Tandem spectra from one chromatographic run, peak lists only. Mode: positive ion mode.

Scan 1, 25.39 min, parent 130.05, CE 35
• {83.81, 336}
• {101.94, 11}
• {129.88, 999}

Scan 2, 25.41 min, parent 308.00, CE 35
• {201.90, 144}
• {207.95, 30}
• {208.96, 35}
• {243.89, 549}
• {245.01, 94}
• {265.88, 412}
• {272.98, 35}
• {279.89, 999}
• {290.02, 101}
• {291.00, 66}
• {307.94, 877}

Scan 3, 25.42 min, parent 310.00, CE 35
• {113.86, 61}
• {176.95, 45}
• {201.90, 52}
• {203.81, 102}
• {243.94, 182}
• {245.95, 405}
• {247.00, 41}
• {267.92, 357}
• {281.99, 999}
• {292.09, 77}
• {309.89, 961}

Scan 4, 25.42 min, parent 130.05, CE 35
• {83.82, 323}
• {111.83, 11}
• {129.87, 999}

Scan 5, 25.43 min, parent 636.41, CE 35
• {547.28, 61}
• {576.32, 999}
• {618.34, 38}

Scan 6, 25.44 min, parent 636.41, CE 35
• {547.25, 58}
• {576.28, 999}
• {618.31, 37}

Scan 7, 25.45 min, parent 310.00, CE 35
• {114.00, 37}
• {201.89, 41}
• {203.80, 119}
• {207.94, 48}
• {209.04, 37}
• {243.96, 172}
• {245.93, 382}
• {267.83, 486}
• {281.92, 999}
• {292.06, 61}
• {309.90, 969}

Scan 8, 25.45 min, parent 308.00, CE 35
• {174.81, 41}
• {201.80, 127}
• {207.93, 44}
• {208.92, 54}
• {243.94, 530}
• {245.05, 105}
• {265.93, 443}
• {279.88, 999}
• {289.98, 88}
• {291.06, 37}
• {307.93, 988}

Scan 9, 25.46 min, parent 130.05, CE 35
• {83.80, 314}
• {101.94, 10}
• {111.91, 12}
• {129.83, 999}

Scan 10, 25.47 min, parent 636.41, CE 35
• {547.32, 63}
• {576.33, 999}

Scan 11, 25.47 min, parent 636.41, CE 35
• {548.25, 65}
• {576.50, 97}
• {577.36, 999}
• {619.25, 36}

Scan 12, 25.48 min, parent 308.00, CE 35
• {174.90, 39}
• {201.85, 157}
• {207.97, 34}
• {209.08, 46}
• {243.91, 610}
• {245.01, 90}
• {265.94, 400}
• {273.06, 37}
• {279.91, 999}
• {280.89, 39}
• {290.10, 86}
• {290.98, 53}
• {307.90, 996}

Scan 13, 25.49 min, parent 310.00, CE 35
• {113.89, 40}
• {201.97, 50}
• {203.83, 109}
• {208.08, 32}
• {243.93, 210}
• {244.89, 44}
• {245.95, 361}
• {246.89, 40}
• {267.88, 406}
• {281.93, 999}
• {291.99, 91}
• {309.91, 918}

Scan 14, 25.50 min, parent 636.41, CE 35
• {547.42, 57}
• {576.34, 999}
• {618.38, 37}

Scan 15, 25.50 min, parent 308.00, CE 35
• {174.93, 31}
• {201.94, 203}
• {207.97, 56}
• {209.06, 38}
• {243.91, 562}
• {245.03, 61}
• {265.88, 414}
• {279.86, 999}
• {289.99, 81}
• {290.94, 52}
• {307.93, 933}

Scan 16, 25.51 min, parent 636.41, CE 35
• {548.27, 56}
• {577.28, 999}
• {619.33, 35}

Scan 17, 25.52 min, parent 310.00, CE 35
• {113.86, 37}
• {201.91, 43}
• {203.85, 89}
• {207.97, 45}
• {208.99, 37}
• {243.95, 189}
• {245.88, 414}
• {247.00, 46}
• {267.84, 435}
• {281.89, 999}
• {292.01, 78}
• {310.00, 869}

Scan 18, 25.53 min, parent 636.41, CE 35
• {547.20, 66}
• {576.29, 999}
• {618.40, 37}

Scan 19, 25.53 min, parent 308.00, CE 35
• {201.87, 168}
• {208.04, 31}
• {208.97, 37}
• {243.96, 602}
• {244.94, 73}
• {265.76, 375}
• {279.86, 999}
• {289.98, 74}
• {307.87, 880}

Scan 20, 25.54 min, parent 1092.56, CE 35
• {1032.38, 999}
• {1074.46, 63}

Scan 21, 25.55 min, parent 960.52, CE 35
• {871.27, 36}
• {900.44, 999}
• {942.42, 55}

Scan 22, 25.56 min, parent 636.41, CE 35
• {547.22, 61}
• {576.29, 999}
• {618.43, 33}

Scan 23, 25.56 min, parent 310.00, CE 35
• {201.86, 39}
• {203.82, 117}
• {244.05, 194}
• {245.21, 34}
• {245.97, 344}
• {247.04, 43}
• {267.80, 405}
• {281.88, 999}
• {292.12, 68}
• {309.91, 876}

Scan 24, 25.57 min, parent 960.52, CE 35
• {871.45, 31}
• {900.38, 999}
• {942.41, 61}

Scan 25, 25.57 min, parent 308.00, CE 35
• {174.86, 33}
• {201.93, 150}
• {207.98, 55}
• {209.05, 48}
• {243.91, 621}
• {244.98, 103}
• {265.85, 515}
• {280.01, 999}
• {280.97, 31}
• {290.01, 57}
• {291.06, 37}
• {307.93, 949}

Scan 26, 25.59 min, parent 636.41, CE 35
• {547.34, 59}
• {576.32, 999}
• {618.33, 40}

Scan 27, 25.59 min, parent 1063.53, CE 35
• {415.28, 31}
• {416.40, 61}
• {578.02, 32}
• {902.55, 67}
• {1046.45, 999}

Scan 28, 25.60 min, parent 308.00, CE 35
• {174.91, 42}
• {201.81, 147}
• {207.95, 37}
• {209.05, 42}
• {243.91, 567}
• {245.06, 94}
• {265.88, 416}
• {279.88, 999}
• {280.90, 37}
• {290.05, 66}
• {291.08, 34}
• {307.95, 915}

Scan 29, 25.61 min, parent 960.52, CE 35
• {900.36, 999}
• {942.38, 57}

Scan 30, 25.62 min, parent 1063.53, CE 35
• {398.48, 35}
• {415.34, 42}
• {416.48, 54}
• {578.39, 45}
• {902.48, 84}
• {1046.53, 999}

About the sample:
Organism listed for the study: Solanum lycopersicum
Mass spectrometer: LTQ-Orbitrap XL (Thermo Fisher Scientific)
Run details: isolate: KTP001; dev stage: stage 3 fruit; tissue: fruit; organism: Solanum lycopersicum
Study: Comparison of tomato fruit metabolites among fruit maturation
